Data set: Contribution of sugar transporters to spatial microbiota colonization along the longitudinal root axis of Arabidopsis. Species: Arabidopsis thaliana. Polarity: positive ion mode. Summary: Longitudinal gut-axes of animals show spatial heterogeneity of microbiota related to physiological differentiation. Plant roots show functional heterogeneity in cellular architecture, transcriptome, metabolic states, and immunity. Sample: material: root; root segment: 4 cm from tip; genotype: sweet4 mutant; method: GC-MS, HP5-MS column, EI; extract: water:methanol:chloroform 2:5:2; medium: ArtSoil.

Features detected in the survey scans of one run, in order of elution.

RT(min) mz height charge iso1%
20.74 403.0 6.4e3 1 24
20.74 489.1 5.7e3 1 48
20.74 475.0 5.6e3 1 49
20.74 280.1 4.0e3 - -
20.74 353.1 3.3e3 - -
20.74 487.1 2.4e3 1 47
20.74 578.2 2.0e3 - -
20.74 563.1 1.9e3 1 59
20.74 155.0 1.8e3 - -
20.74 579.2 1.7e3 1 55
20.75 210.0 2.1e3 - -
20.75 477.0 1.9e3 1 42
20.85 204.1 8.2e3 - -
20.85 361.2 5.7e3 1 38
20.93 169.0 5.1e3 1 21
20.93 315.1 2.9e3 - -
20.93 196.0 3.3e3 - -
20.93 243.0 2.7e3 - -
20.94 361.2 1.2e4 1 35
20.94 271.0 2.9e3 1 27
20.98 451.1 6.2e3 1 40
20.98 373.0 3.4e3 - -
20.98 156.0 3.1e3 - -
20.98 529.1 2.8e3 1 51
20.98 389.0 2.6e3 - -
20.98 186.9 2.5e3 - -
20.98 467.1 1.9e3 - -
21.00 312.0 1.9e3 - -
21.00 361.1 5.9e3 1 40
21.04 204.1 8.4e3 - -
21.04 243.0 1.9e3 - -
21.05 197.0 5.0e3 1 22
21.05 169.1 3.9e3 - -
21.05 352.1 2.2e3 1 29
21.05 259.1 1.7e3 - -
21.05 299.0 5.2e3 1 23
21.05 315.1 3.9e3 1 31
21.05 257.0 2.0e3 - -
21.10 221.0 4.0e3 1 27
21.10 295.0 1.8e3 - -
21.11 98.0 4.7e3 - -
21.12 341.2 8.4e3 1 32
21.12 129.0 7.5e3 - -
21.12 117.0 6.9e3 - -
21.12 111.1 6.5e3 - -
21.12 97.1 6.4e3 - -
21.12 213.1 6.3e3 1 19
21.12 95.1 4.6e3 - -
21.12 159.1 4.5e3 1 15
21.12 70.1 3.8e3 - -
21.12 109.1 3.7e3 - -
21.12 139.1 3.6e3 - -
21.12 112.1 3.6e3 - -
21.12 91.0 3.3e3 - -
21.12 215.1 2.9e3 - -
21.12 157.0 2.7e3 - -
21.12 82.0 2.7e3 - -
21.12 246.1 2.7e3 - -
21.12 497.4 2.2e3 1 38
21.12 231.1 2.2e3 - -
21.12 266.2 2.1e3 - -
21.12 137.1 2.1e3 - -
21.12 173.0 2.1e3 - -
21.12 170.0 2.0e3 - -
21.12 201.1 1.2e4 1 23
21.12 357.3 6.4e3 1 32
21.12 71.1 6.4e3 - -
21.12 83.1 6.2e3 - -
21.12 247.2 6.2e3 1 18
21.12 145.0 5.7e3 - -
21.12 143.0 3.9e3 - -
21.12 113.1 3.4e3 - -
21.12 229.1 2.9e3 - -
21.12 84.0 2.9e3 - -
21.12 156.0 2.7e3 - -
21.12 99.0 2.6e3 - -
21.12 123.0 2.5e3 - -
21.12 325.2 2.5e3 1 32
21.12 154.0 2.3e3 - -
21.12 288.1 2.0e3 - -
21.12 185.1 2.0e3 - -
21.12 228.0 1.7e3 - -
21.12 198.0 1.7e3 - -
21.12 172.0 2.4e3 - -
21.19 139.1 5.1e3 - -
21.19 91.0 3.6e3 - -
21.19 157.0 3.5e3 - -
21.19 128.0 1.9e3 - -
21.19 257.1 1.8e3 - -
21.19 201.1 1.5e4 1 17
21.19 341.2 1.3e4 1 35
21.19 129.0 9.8e3 - -
21.19 97.1 8.9e3 - -
21.19 71.1 8.5e3 - -
21.19 213.1 7.8e3 - -
21.19 159.0 7.6e3 1 14
21.19 145.0 7.6e3 - -
21.19 98.1 6.1e3 - -
21.19 246.1 5.7e3 - -
21.19 95.1 5.7e3 - -
21.19 169.1 5.4e3 - -
21.19 70.1 5.0e3 - -
21.19 231.1 4.4e3 - -
21.19 113.1 4.3e3 - -
21.19 82.0 3.7e3 - -
21.19 172.1 3.6e3 - -
21.19 123.1 3.4e3 - -
21.19 228.1 3.2e3 - -
21.19 170.1 3.1e3 - -
21.19 171.1 3.0e3 - -
21.19 497.4 2.8e3 1 44
21.19 215.1 2.7e3 - -
21.19 266.2 2.7e3 - -
21.19 138.1 1.9e3 - -
21.19 230.0 1.9e3 - -
21.19 121.0 1.8e3 - -
21.20 111.1 1.1e4 - -
21.20 357.3 1.0e4 1 28
21.20 117.0 9.2e3 - -
21.20 247.1 7.5e3 1 20
21.20 85.1 6.7e3 - -
21.20 132.0 5.8e3 - -
21.20 112.1 5.4e3 - -
21.20 143.0 4.6e3 - -
21.20 229.1 4.5e3 - -
21.20 109.1 4.1e3 - -
21.20 81.0 4.0e3 - -
21.20 84.1 4.0e3 - -
21.20 325.2 3.3e3 - -
21.20 130.0 2.5e3 - -
21.20 154.0 2.5e3 - -
21.20 214.0 2.4e3 - -
21.20 125.1 2.3e3 - -
21.20 151.0 1.7e3 - -
21.20 99.1 3.7e3 - -
21.20 356.2 2.0e3 - -
21.20 110.1 2.1e3 - -
21.20 137.0 1.9e3 - -
21.21 67.0 2.9e3 - -
21.21 116.0 2.0e3 - -
21.21 83.1 7.7e3 - -
21.21 156.0 4.8e3 - -
21.21 173.1 3.6e3 - -
21.21 395.4 2.7e3 1 41
21.21 155.1 1.7e3 - -
21.22 185.1 9.2e3 1 18
21.22 324.2 4.2e3 - -
21.22 414.3 3.1e3 1 33
21.22 72.0 2.3e3 - -
21.22 141.1 1.8e3 - -
21.34 332.1 2.4e3 - -
21.34 361.1 2.4e3 - -
21.40 204.1 9.5e3 - -
21.40 239.1 4.1e3 - -
21.47 327.0 1.2e4 1 32
21.47 265.0 9.3e3 - -
21.47 205.0 8.6e3 - -
21.47 399.0 6.1e3 1 42
21.47 145.0 5.2e3 - -
21.47 403.0 4.4e3 1 32
21.47 206.1 3.8e3 - -
21.47 353.1 2.9e3 - -
21.47 340.0 2.9e3 - -
21.47 487.1 2.2e3 - -
21.47 477.0 1.9e3 1 38
21.47 285.0 1.9e3 1 24
21.47 443.1 1.8e3 - -
21.47 579.1 1.8e3 1 42
21.47 563.1 1.8e3 1 45
21.47 505.1 1.5e4 1 36
21.47 415.1 1.5e4 1 41
21.47 401.0 1.4e4 - -
21.47 325.0 8.4e3 1 35
21.47 279.1 7.7e3 - -
21.47 339.0 6.7e3 - -
21.47 402.0 6.2e3 - -
21.47 475.0 5.0e3 1 44
21.47 489.0 4.7e3 1 44
21.47 417.0 4.5e3 1 30
21.47 577.2 4.5e3 1 50
21.47 413.0 3.8e3 1 42
21.47 219.0 3.1e3 - -
21.47 266.0 2.9e3 - -
21.47 250.9 2.8e3 1 29
21.47 87.0 2.3e3 - -
21.47 385.0 2.1e3 1 41
21.47 460.9 4.6e3 1 42
21.47 280.1 3.4e3 - -
21.47 459.0 3.1e3 1 43
21.47 535.0 2.5e3 - -
21.47 473.0 2.0e3 1 41
21.47 405.0 1.9e3 - -
21.48 235.0 1.9e3 - -
21.61 361.1 2.2e3 - -
21.61 239.0 2.2e3 - -
21.61 357.1 2.0e3 1 31
21.61 137.0 2.4e3 - -
21.61 189.0 2.2e3 - -
21.62 197.0 8.1e3 1 24
21.62 259.1 2.9e3 - -
